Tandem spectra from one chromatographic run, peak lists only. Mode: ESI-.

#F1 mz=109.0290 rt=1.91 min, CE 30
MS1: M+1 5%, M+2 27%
66.0347 (1), 109.0290 (100)

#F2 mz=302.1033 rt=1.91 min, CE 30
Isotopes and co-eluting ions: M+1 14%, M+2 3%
59.0137 (3), 74.0245 (2), 115.0875 (3), 129.1033 (4), 133.0687 (100), 134.0721 (3), 173.0926 (11), 220.1003 (37), 221.1042 (3), 230.0611 (2), 231.0409 (9), 258.1606 (2), 302.1034 (3)

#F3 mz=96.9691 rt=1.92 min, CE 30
78.9588 (100)

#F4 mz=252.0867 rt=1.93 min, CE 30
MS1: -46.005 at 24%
59.0136 (100), 87.0084 (14), 88.0400 (71), 89.0239 (9), 103.0032 (13), 107.0495 (8), 119.0501 (12), 121.0289 (23), 130.9982 (6), 132.0296 (6), 136.0765 (8), 146.0455 (10), 161.0443 (7), 163.0397 (5), 180.0660 (10), 193.0707 (17), 208.0972 (20), 252.0865 (66)

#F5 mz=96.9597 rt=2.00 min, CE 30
78.9587 (7), 96.9597 (100)

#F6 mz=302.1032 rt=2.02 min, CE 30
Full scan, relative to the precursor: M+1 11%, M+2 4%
59.0135 (2), 115.0873 (4), 129.1026 (4), 133.0686 (100), 134.0722 (4), 173.0923 (12), 220.1003 (35), 221.1024 (3), 231.0402 (8), 258.1598 (2), 302.1031 (3)

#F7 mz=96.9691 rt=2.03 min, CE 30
78.9588 (100)

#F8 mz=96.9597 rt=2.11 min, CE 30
78.9588 (8), 96.9597 (100)

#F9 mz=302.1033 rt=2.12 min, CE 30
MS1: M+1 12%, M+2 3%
59.0137 (3), 115.0871 (4), 129.1029 (4), 133.0687 (100), 134.0722 (5), 173.0923 (12), 220.1004 (37), 221.1034 (3), 231.0406 (5), 302.1040 (3)

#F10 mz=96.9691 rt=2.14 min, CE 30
78.9587 (100)

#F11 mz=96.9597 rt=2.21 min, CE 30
78.9587 (8), 96.9597 (100)

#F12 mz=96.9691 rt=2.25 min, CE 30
78.9587 (100)

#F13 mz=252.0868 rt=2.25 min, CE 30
59.0136 (83), 74.0245 (39), 87.0084 (32), 88.0400 (65), 102.0556 (4), 103.0033 (36), 107.0498 (9), 119.0498 (13), 121.0291 (48), 130.9981 (17), 134.0605 (3), 136.0763 (7), 146.0454 (13), 163.0397 (6), 180.0661 (7), 193.0721 (9), 208.0972 (18), 252.0866 (100)

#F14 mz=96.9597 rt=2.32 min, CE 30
69.0344 (1), 78.9588 (8), 96.9598 (100)

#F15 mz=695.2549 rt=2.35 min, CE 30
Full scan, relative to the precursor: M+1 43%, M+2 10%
229.0972 (9), 230.1195 (8), 257.0922 (13), 259.1077 (13), 271.1079 (10), 273.1233 (37), 275.1026 (37), 289.1177 (8), 290.1259 (35), 317.1129 (35), 334.1156 (43), 335.1233 (100), 336.1267 (7), 367.1273 (8), 576.2331 (56), 577.2366 (10), 663.2284 (15), 695.2539 (42)

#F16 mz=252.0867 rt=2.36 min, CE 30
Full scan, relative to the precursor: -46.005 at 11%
59.0136 (100), 74.0245 (14), 87.0084 (48), 88.0399 (5), 103.0033 (52), 121.0291 (77), 130.9981 (29), 193.0720 (3), 208.0977 (2), 252.0866 (11)

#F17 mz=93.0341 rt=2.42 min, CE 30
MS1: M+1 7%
93.0342 (100)

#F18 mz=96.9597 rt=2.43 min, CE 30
78.9587 (8), 96.9597 (100)

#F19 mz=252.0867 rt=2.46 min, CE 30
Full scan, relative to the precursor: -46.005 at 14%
59.0136 (100), 74.0245 (12), 87.0084 (51), 103.0033 (56), 121.0290 (73), 130.9980 (33), 252.0862 (5)

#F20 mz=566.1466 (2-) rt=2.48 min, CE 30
125.0237 (23), 127.0395 (100), 139.0031 (61), 145.0502 (32), 155.0343 (70), 157.0133 (25), 173.0446 (30), 175.0242 (85), 199.0240 (90), 217.0345 (44), 241.1180 (20), 303.0683 (22), 387.0917 (27), 421.1227 (35), 514.1213 (25), 709.1795 (40), 727.1906 (83), 728.1974 (20)

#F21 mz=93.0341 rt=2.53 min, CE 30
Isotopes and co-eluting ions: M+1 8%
92.0261 (1), 92.0503 (1), 93.0342 (100)

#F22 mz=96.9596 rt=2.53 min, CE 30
78.9588 (9), 96.9598 (100)

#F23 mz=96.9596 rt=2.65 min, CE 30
69.0344 (1), 78.9588 (10), 95.0498 (1), 96.9598 (100)

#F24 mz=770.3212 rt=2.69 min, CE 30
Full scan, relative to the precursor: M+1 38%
91.0551 (3), 147.0446 (6), 164.0710 (32), 206.0814 (100), 207.0847 (6)

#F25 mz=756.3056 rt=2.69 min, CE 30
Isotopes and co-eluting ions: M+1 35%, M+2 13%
147.0445 (7), 164.0710 (100), 165.0744 (5), 192.0658 (4), 236.0554 (34), 237.0589 (2)

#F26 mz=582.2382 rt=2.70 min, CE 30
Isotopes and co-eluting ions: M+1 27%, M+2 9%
61.9881 (100), 197.0441 (3), 351.1278 (3), 521.2502 (6)

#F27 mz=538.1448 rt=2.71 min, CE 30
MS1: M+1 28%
59.0138 (4), 71.0133 (3), 89.0242 (7), 96.9597 (4), 147.0452 (6), 164.0710 (28), 165.0553 (5), 168.0055 (3), 193.0504 (4), 195.0655 (5), 206.0815 (69), 206.1064 (3), 207.0851 (4), 215.0455 (19), 287.0662 (100), 288.0683 (8), 447.1384 (9), 448.1447 (5)

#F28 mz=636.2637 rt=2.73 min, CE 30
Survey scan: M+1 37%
70.0295 (2), 91.0550 (3), 116.9281 (5), 147.0445 (5), 164.0710 (30), 206.0813 (100), 207.0847 (6), 267.0712 (2)

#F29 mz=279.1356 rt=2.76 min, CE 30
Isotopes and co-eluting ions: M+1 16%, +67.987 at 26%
88.0401 (3), 96.9597 (100), 109.0164 (5), 114.0556 (7), 115.0033 (4), 119.0531 (11), 132.0297 (5), 133.0136 (9), 147.0452 (2), 163.0395 (3), 164.0711 (11), 187.9536 (7), 191.0342 (2), 199.0968 (18), 219.0287 (4), 234.0525 (8), 244.0606 (5), 249.0749 (5)

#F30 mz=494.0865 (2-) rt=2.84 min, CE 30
113.0239 (12), 157.0137 (2), 175.0235 (3), 175.0396 (5), 193.0336 (4), 193.0499 (7), 285.0391 (100), 286.0424 (14), 351.0555 (7), 397.0575 (4), 406.0627 (4), 494.0860 (4), 509.0757 (13), 527.0896 (7), 703.1326 (10), 704.1359 (2)

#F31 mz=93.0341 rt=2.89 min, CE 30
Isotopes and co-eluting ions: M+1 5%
93.0341 (100)

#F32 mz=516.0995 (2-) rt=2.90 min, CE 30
113.0239 (18), 157.0138 (3), 175.0234 (3), 175.0396 (6), 193.0339 (5), 193.0503 (5), 299.0182 (6), 314.0418 (19), 315.0481 (8), 329.0650 (100), 330.0685 (16), 351.0558 (10), 428.0757 (2), 509.0754 (18), 516.0961 (3), 527.0903 (8), 703.1321 (9), 704.1314 (3)

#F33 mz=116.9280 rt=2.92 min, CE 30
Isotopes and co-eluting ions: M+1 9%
73.0292 (12), 74.0245 (1), 99.0085 (1), 99.9253 (4), 116.9281 (100)

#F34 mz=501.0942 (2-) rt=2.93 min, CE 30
113.0240 (18), 134.0367 (2), 157.0134 (4), 175.0235 (3), 175.0396 (6), 193.0341 (5), 193.0503 (6), 284.0314 (25), 285.0376 (8), 299.0547 (100), 300.0582 (15), 329.0653 (3), 351.0559 (10), 509.0761 (16), 510.0800 (3), 527.0906 (7), 703.1328 (9), 704.1372 (2)

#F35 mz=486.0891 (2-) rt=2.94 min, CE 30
113.0239 (12), 157.0133 (2), 175.0233 (2), 175.0397 (4), 193.0341 (4), 193.0505 (3), 269.0443 (100), 270.0477 (14), 351.0558 (8), 509.0759 (16), 510.0797 (3), 527.0910 (7), 703.1332 (12), 704.1350 (3)

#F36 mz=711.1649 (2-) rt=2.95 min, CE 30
165.0549 (13), 175.0402 (6), 193.0514 (28), 195.0653 (11), 245.0920 (7), 314.0421 (13), 315.0482 (8), 329.0651 (100), 330.0681 (14), 351.0552 (11), 509.0762 (26), 510.0761 (5), 516.0981 (21), 516.5997 (10), 527.0903 (11), 623.1566 (6), 703.1331 (33), 704.1324 (9)

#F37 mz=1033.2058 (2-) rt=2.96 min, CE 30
157.0135 (9), 175.0238 (8), 193.0342 (18), 193.0507 (7), 315.0496 (4), 329.0652 (7), 333.0453 (6), 351.0552 (20), 447.0757 (3), 465.0865 (5), 509.0757 (74), 510.0793 (7), 527.0918 (24), 528.0953 (3), 703.1325 (100), 704.1354 (15), 839.1470 (10), 1033.2046 (53)

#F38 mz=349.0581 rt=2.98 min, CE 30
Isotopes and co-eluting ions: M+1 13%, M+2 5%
74.0067 (1), 96.9597 (14), 120.0121 (1), 136.0068 (1), 178.9984 (1), 241.0008 (1), 245.1193 (1), 271.0231 (1), 299.0184 (1), 300.0254 (1), 331.0433 (1), 349.0581 (100)

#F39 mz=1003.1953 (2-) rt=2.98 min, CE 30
157.0135 (10), 175.0237 (9), 193.0345 (21), 193.0511 (7), 285.0382 (3), 299.0545 (6), 333.0449 (6), 351.0550 (24), 447.0762 (4), 465.0866 (7), 509.0756 (87), 510.0791 (8), 527.0911 (27), 673.1220 (10), 703.1324 (100), 704.1350 (14), 809.1380 (11), 1003.1926 (55)

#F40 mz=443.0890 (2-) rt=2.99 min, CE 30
99.0084 (10), 113.0240 (13), 149.0236 (4), 164.0472 (15), 175.0237 (5), 190.0268 (3), 205.0497 (10), 208.0371 (4), 223.0602 (38), 224.0639 (3), 299.0183 (10), 314.0417 (30), 315.0473 (9), 329.0651 (100), 330.0686 (16), 333.0443 (7), 351.0552 (5), 557.1117 (3)

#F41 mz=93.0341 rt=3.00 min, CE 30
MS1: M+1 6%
93.0342 (100)

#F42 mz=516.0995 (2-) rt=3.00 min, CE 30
113.0240 (17), 157.0133 (3), 175.0234 (3), 175.0397 (7), 191.0554 (8), 193.0311 (6), 193.0508 (4), 299.0176 (6), 314.0418 (20), 315.0486 (7), 329.0653 (100), 330.0687 (16), 351.0562 (10), 428.0748 (3), 509.0764 (17), 516.0991 (3), 527.0900 (9), 703.1335 (11)

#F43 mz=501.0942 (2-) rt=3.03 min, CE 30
113.0240 (31), 145.0289 (12), 157.0134 (7), 175.0231 (8), 193.0323 (12), 284.0316 (18), 299.0548 (93), 300.0585 (14), 314.0421 (20), 315.0482 (9), 329.0652 (100), 330.0686 (16), 351.0555 (21), 501.0931 (8), 509.0763 (34), 527.0886 (18), 673.1224 (9), 703.1327 (11)

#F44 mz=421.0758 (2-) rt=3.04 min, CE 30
99.0084 (12), 113.0241 (10), 164.0473 (12), 165.0539 (4), 175.0240 (3), 179.0344 (11), 205.0495 (7), 208.0369 (5), 223.0602 (27), 224.0636 (5), 285.0393 (100), 286.0427 (14), 300.0247 (4), 315.0494 (9), 329.0657 (6), 333.0447 (4), 351.0549 (4), 443.0611 (4)

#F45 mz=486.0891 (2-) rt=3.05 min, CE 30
113.0240 (14), 157.0137 (3), 175.0236 (3), 175.0396 (3), 193.0312 (5), 193.0505 (3), 269.0444 (100), 270.0479 (15), 284.0315 (3), 299.0548 (13), 351.0557 (9), 509.0760 (19), 510.0803 (3), 527.0898 (8), 703.1341 (12), 704.1346 (4)

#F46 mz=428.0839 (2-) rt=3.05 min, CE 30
99.0084 (10), 113.0240 (16), 149.0237 (5), 164.0472 (19), 175.0235 (5), 179.0704 (3), 190.0261 (4), 205.0499 (11), 208.0369 (4), 223.0602 (37), 224.0631 (3), 284.0314 (38), 285.0367 (9), 299.0547 (100), 300.0585 (16), 329.0659 (6), 333.0450 (7), 351.0558 (6)

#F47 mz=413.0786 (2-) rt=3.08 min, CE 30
99.0084 (8), 113.0240 (11), 149.0239 (4), 164.0473 (12), 175.0237 (4), 179.0709 (2), 190.0264 (3), 205.0500 (7), 208.0371 (3), 223.0603 (33), 224.0644 (3), 269.0443 (100), 270.0479 (13), 285.0390 (6), 299.0547 (4), 333.0444 (5), 351.0553 (5), 427.0647 (3)

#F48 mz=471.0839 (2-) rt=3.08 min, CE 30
99.0083 (4), 113.0240 (13), 145.0289 (6), 157.0135 (2), 163.0393 (5), 175.0240 (3), 193.0338 (6), 269.0443 (100), 270.0477 (13), 351.0550 (10), 509.0755 (13), 510.0785 (3), 527.0869 (7), 673.1217 (8)

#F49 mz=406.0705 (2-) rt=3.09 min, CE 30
99.0084 (10), 113.0239 (11), 134.0364 (11), 165.0548 (5), 175.0398 (8), 193.0502 (31), 195.0654 (4), 239.1284 (4), 251.1278 (6), 271.1540 (5), 284.0308 (5), 285.0391 (100), 286.0424 (14), 299.0552 (10), 315.0504 (4), 333.0454 (5), 351.0546 (6), 443.0593 (5)

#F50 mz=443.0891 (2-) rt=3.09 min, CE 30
99.0083 (9), 113.0240 (12), 149.0239 (4), 164.0472 (13), 175.0239 (5), 179.0703 (3), 205.0498 (10), 208.0369 (4), 223.0602 (38), 224.0639 (4), 299.0182 (8), 314.0418 (28), 315.0478 (8), 329.0652 (100), 330.0687 (15), 333.0448 (8), 351.0551 (5), 557.1120 (3)

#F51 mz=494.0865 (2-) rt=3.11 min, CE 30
113.0240 (27), 120.9959 (8), 145.0287 (5), 157.0132 (5), 175.0233 (5), 175.0397 (5), 193.0311 (8), 269.0445 (8), 284.0316 (7), 285.0390 (100), 286.0427 (15), 299.0546 (25), 300.0228 (7), 315.0495 (29), 351.0549 (17), 509.0755 (16), 527.0875 (14), 703.1347 (6)

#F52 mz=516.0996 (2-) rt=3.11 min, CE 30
113.0240 (16), 175.0396 (6), 179.0341 (4), 191.0552 (5), 193.0340 (5), 193.0505 (5), 299.0179 (5), 314.0417 (18), 315.0481 (7), 329.0651 (100), 330.0688 (16), 351.0559 (11), 353.0863 (6), 509.0757 (19), 516.0997 (4), 527.0902 (9), 703.1320 (13), 704.1354 (4)

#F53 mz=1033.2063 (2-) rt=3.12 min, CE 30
157.0135 (10), 175.0237 (10), 193.0341 (22), 193.0506 (8), 315.0496 (5), 329.0650 (9), 333.0446 (7), 351.0551 (24), 447.0756 (3), 465.0867 (7), 509.0756 (88), 510.0788 (9), 527.0918 (28), 528.0948 (3), 703.1325 (100), 704.1353 (15), 839.1476 (11), 1033.2040 (48)

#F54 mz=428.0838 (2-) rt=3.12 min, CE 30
99.0084 (20), 113.0240 (28), 134.0368 (18), 164.0471 (14), 175.0392 (9), 193.0503 (42), 223.0602 (35), 284.0313 (31), 285.0362 (11), 299.0181 (10), 299.0547 (94), 300.0587 (25), 314.0418 (30), 315.0463 (12), 329.0652 (100), 330.0687 (30), 333.0450 (12), 351.0553 (9)

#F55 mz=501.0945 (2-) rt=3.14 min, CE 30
113.0240 (20), 145.0289 (4), 157.0136 (4), 175.0236 (5), 175.0397 (5), 193.0343 (8), 284.0312 (21), 285.0374 (7), 299.0548 (100), 300.0584 (15), 314.0422 (7), 329.0653 (38), 330.0688 (5), 351.0558 (14), 509.0760 (24), 510.0789 (4), 527.0897 (13), 703.1324 (12)

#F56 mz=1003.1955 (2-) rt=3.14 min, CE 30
157.0135 (12), 163.0390 (4), 175.0238 (11), 193.0342 (25), 193.0506 (6), 299.0548 (6), 333.0450 (8), 351.0551 (29), 465.0860 (8), 509.0756 (100), 510.0792 (9), 527.0901 (30), 673.1221 (34), 703.1324 (87), 704.1355 (12), 809.1379 (9), 839.1469 (4), 1003.1931 (64)

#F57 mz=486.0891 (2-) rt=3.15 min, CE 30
113.0240 (16), 157.0136 (3), 175.0236 (3), 175.0398 (3), 193.0341 (6), 193.0508 (3), 269.0443 (100), 270.0476 (14), 284.0315 (6), 299.0547 (28), 300.0583 (4), 351.0556 (10), 509.0759 (21), 510.0782 (3), 527.0894 (9), 673.1223 (3), 703.1339 (11), 704.1378 (3)

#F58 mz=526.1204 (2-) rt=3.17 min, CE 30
113.0240 (30), 134.0368 (18), 149.0600 (6), 150.0315 (22), 157.0140 (5), 165.0550 (45), 175.0237 (11), 180.0422 (5), 193.0502 (73), 195.0655 (17), 299.0182 (6), 314.0419 (26), 315.0474 (8), 329.0652 (100), 330.0688 (15), 333.0447 (26), 341.1014 (12), 351.0553 (13)

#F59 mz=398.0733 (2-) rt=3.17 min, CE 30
85.0293 (4), 96.9597 (2), 99.0084 (8), 113.0240 (11), 134.0368 (13), 149.0603 (3), 175.0236 (3), 175.0398 (9), 193.0501 (37), 194.0534 (3), 249.0609 (3), 269.0444 (100), 270.0479 (14), 284.0317 (3), 285.0392 (10), 333.0449 (6), 351.0557 (4), 427.0668 (3)

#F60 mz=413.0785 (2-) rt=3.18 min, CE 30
99.0084 (17), 113.0240 (22), 119.0501 (6), 134.0367 (8), 163.0395 (16), 164.0471 (10), 175.0236 (7), 193.0508 (24), 223.0604 (27), 269.0443 (100), 270.0478 (13), 284.0313 (16), 299.0547 (65), 300.0586 (9), 314.0422 (10), 329.0653 (36), 333.0447 (14), 351.0565 (7)

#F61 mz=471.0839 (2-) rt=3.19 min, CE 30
99.0085 (3), 113.0240 (13), 145.0290 (7), 157.0135 (2), 163.0394 (5), 175.0242 (3), 193.0345 (6), 269.0444 (100), 270.0477 (14), 351.0550 (9), 509.0762 (15), 510.0800 (3), 527.0864 (7), 673.1232 (9), 674.1263 (2)

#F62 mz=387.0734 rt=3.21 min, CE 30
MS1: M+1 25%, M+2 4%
59.0136 (6), 96.9598 (7), 100.9333 (10), 116.9281 (100), 117.9283 (7), 148.0525 (15), 151.0396 (17), 158.9386 (6), 181.0499 (11), 192.0422 (5), 193.0500 (5), 245.0630 (6), 263.0732 (11), 299.1274 (16), 307.0632 (54), 308.0655 (9), 343.1197 (5), 387.0727 (46)

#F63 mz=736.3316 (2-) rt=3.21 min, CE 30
191.0552 (4), 205.0702 (3), 233.0659 (6), 245.0919 (3), 286.1041 (3), 293.0854 (3), 320.0906 (20), 706.3199 (100), 706.8216 (68), 707.3220 (17), 957.5007 (5), 1101.5497 (8), 1102.5419 (4), 1119.5542 (46), 1120.5587 (28), 1121.5557 (5), 1413.6494 (16), 1414.6455 (11)

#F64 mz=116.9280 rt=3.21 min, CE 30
73.0292 (14), 74.0246 (1), 99.0086 (1), 99.9254 (4), 116.9281 (100)

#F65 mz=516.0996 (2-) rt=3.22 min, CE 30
113.0240 (26), 135.0447 (10), 173.0448 (79), 174.0482 (8), 179.0342 (56), 180.0373 (7), 191.0553 (28), 267.0709 (22), 314.0417 (25), 315.0475 (10), 329.0652 (100), 330.0684 (15), 351.0555 (10), 353.0861 (72), 354.0895 (19), 509.0761 (13), 527.0897 (8), 703.1344 (7)

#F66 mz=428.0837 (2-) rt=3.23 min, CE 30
99.0084 (11), 113.0240 (16), 134.0368 (15), 175.0234 (4), 175.0396 (9), 193.0500 (39), 194.0536 (4), 223.0606 (4), 269.0436 (3), 284.0307 (4), 299.0178 (8), 299.0554 (11), 314.0419 (29), 315.0475 (8), 329.0651 (100), 330.0686 (15), 333.0445 (7), 351.0548 (6)

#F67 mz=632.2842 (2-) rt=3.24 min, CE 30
143.0341 (2), 205.0704 (3), 221.0662 (2), 299.0547 (8), 469.2188 (2), 623.2789 (4), 632.2834 (100), 763.4229 (6), 764.4254 (2), 781.4327 (7), 782.4387 (3), 863.4393 (3), 877.4550 (4), 895.4656 (8), 896.4677 (4), 939.4557 (10), 940.4609 (4), 1039.5063 (2)

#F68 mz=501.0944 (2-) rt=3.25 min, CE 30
113.0240 (29), 145.0289 (13), 163.0395 (6), 175.0239 (6), 193.0330 (12), 194.0212 (17), 284.0313 (13), 299.0549 (62), 300.0599 (9), 314.0416 (21), 315.0481 (8), 329.0653 (100), 330.0687 (16), 351.0553 (20), 509.0757 (27), 527.0871 (15), 673.1227 (10), 703.1317 (7)

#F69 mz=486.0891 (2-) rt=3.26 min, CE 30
113.0240 (26), 145.0289 (8), 157.0133 (4), 163.0393 (5), 175.0235 (5), 193.0325 (10), 269.0443 (100), 270.0474 (14), 284.0312 (16), 285.0374 (5), 299.0546 (83), 300.0582 (13), 351.0552 (18), 509.0755 (32), 510.0783 (5), 527.0886 (14), 673.1214 (8), 703.1337 (12)

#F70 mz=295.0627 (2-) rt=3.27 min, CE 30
71.0136 (11), 81.0342 (51), 96.9597 (27), 101.0240 (32), 130.0867 (16), 142.0869 (12), 223.0420 (100), 223.5438 (21), 232.1335 (11), 250.1433 (9), 255.0287 (11), 284.0314 (93), 285.0387 (99), 286.0424 (16), 447.0914 (50), 448.0947 (13), 489.1016 (66), 490.1051 (16)

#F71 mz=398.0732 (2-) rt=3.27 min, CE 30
85.0292 (4), 99.0084 (9), 113.0240 (11), 134.0368 (12), 149.0603 (3), 163.0395 (4), 175.0234 (3), 175.0394 (6), 193.0502 (31), 194.0536 (5), 269.0443 (100), 270.0476 (23), 271.0495 (4), 284.0309 (3), 299.0547 (10), 333.0448 (7), 351.0554 (4), 427.0660 (3)

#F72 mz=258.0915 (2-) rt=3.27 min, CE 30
59.0136 (100), 71.0136 (6), 75.0085 (13), 85.0292 (10), 87.0084 (8), 99.0084 (7), 113.0240 (19), 133.0577 (42), 195.1382 (19), 207.1018 (31), 213.1486 (7), 217.1070 (6), 239.1279 (9), 249.0602 (22), 258.0919 (19), 267.0711 (25), 457.1696 (34), 458.1727 (7)

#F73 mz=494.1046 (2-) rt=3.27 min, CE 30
113.0240 (34), 160.0158 (9), 175.0397 (35), 193.0517 (21), 269.0443 (32), 284.0310 (17), 285.0388 (18), 299.0546 (100), 300.0585 (13), 351.0543 (16), 358.1380 (9), 397.0757 (23), 406.0814 (29), 406.5837 (10), 446.0839 (9), 461.1070 (43), 494.1041 (35), 513.1082 (19)

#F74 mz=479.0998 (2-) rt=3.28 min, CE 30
113.0239 (26), 145.0289 (10), 175.0398 (22), 193.0516 (16), 268.0359 (8), 269.0443 (100), 270.0475 (13), 285.0391 (17), 299.0545 (17), 351.0554 (13), 382.0707 (17), 391.0765 (18), 431.0962 (43), 432.1000 (8), 461.1068 (8), 479.0988 (26), 513.1060 (28), 689.1531 (7)

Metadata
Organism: Medicago sativa (alfalfa silage)
Instrument: Thermo Orbitrap Exploris 120
Sample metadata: material: alfalfa silage; method: negative mode; treatment: Lactiplantibacillus plantarum BX62 inoculation; factor: BX62 inoculation; chromatography: Reversed phase; Phenomenex Kinetex HILIC (50 x 2.1 mm, 2.6 μm); sample source: BX62 Silage
Study: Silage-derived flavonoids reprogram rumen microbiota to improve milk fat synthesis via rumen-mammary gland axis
